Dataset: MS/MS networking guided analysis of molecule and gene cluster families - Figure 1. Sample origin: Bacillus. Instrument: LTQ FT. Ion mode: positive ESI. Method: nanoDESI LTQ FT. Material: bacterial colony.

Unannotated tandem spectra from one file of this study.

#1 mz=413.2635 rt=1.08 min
[171.0235:9]
[189.1589:9]
[276.9649:7]
[301.1798:100]
[343.9858:9]
[344.9589:10]
[353.4086:28]
[367.1125:12]
[394.2982:16]
[395.3517:48]

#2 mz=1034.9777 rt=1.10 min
[441.4167:15]
[685.4830:100]
[877.6600:10]
[923.6566:16]
[989.7402:14]
[991.2596:11]
[994.4498:16]
[1017.8467:48]
[1018.6136:50]
[1019.5754:25]

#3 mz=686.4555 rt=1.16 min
[341.1265:33]
[429.1397:51]
[430.1656:52]
[616.9502:55]
[638.9402:100]
[639.8180:75]
[640.8552:44]
[667.0376:100]
[667.8805:88]
[668.9661:69]

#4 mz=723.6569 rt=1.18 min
[656.9530:73]
[658.0223:43]
[658.9738:37]
[678.7063:85]
[702.6746:31]
[706.6683:100]
[707.7504:75]
[708.7369:38]
[718.3575:41]
[720.7645:40]

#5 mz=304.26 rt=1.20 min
[135.0841:34]
[191.1246:34]
[214.1473:33]
[215.1516:49]
[217.1071:100]
[235.0572:51]
[256.9208:39]
[285.1450:94]
[286.2178:64]
[287.1841:49]

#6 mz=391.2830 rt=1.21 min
[149.0413:100]
[167.1153:26]
[250.1531:15]
[279.0925:22]
[307.0826:10]
[344.9786:12]
[346.0192:12]
[372.2733:31]
[373.2287:30]
[374.2288:26]

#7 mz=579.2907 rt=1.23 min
[301.2039:100]
[510.9084:25]
[511.9887:10]
[532.0652:12]
[532.8511:42]
[533.9109:13]
[560.3563:24]
[561.1217:65]
[562.0564:17]
[569.2217:9]

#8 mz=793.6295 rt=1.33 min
[455.4521:27]
[656.8914:16]
[702.9155:15]
[724.7903:58]
[726.0000:13]
[746.6891:86]
[747.8831:17]
[756.9534:17]
[774.7882:100]
[775.7782:20]

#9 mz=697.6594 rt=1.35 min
[357.3145:26]
[413.3875:31]
[526.2435:100]
[626.8090:35]
[648.9496:51]
[676.1582:38]
[676.8789:90]
[677.8550:73]
[678.8440:26]
[688.9056:41]

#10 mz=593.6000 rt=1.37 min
[310.3358:10]
[421.4000:11]
[457.0293:20]
[524.8754:28]
[525.8497:10]
[533.2975:8]
[546.8532:68]
[574.2244:12]
[575.2190:100]
[576.7452:12]

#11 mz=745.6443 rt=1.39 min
[610.8447:40]
[646.6569:19]
[678.6274:34]
[688.4396:36]
[700.8264:74]
[702.6490:26]
[728.7286:100]
[729.5143:50]
[730.1754:28]
[742.5481:23]

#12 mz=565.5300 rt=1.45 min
[368.2762:14]
[382.3018:15]
[424.4595:16]
[466.5293:17]
[496.8551:52]
[497.9733:15]
[518.9240:24]
[546.3962:47]
[547.2200:100]
[548.1780:29]
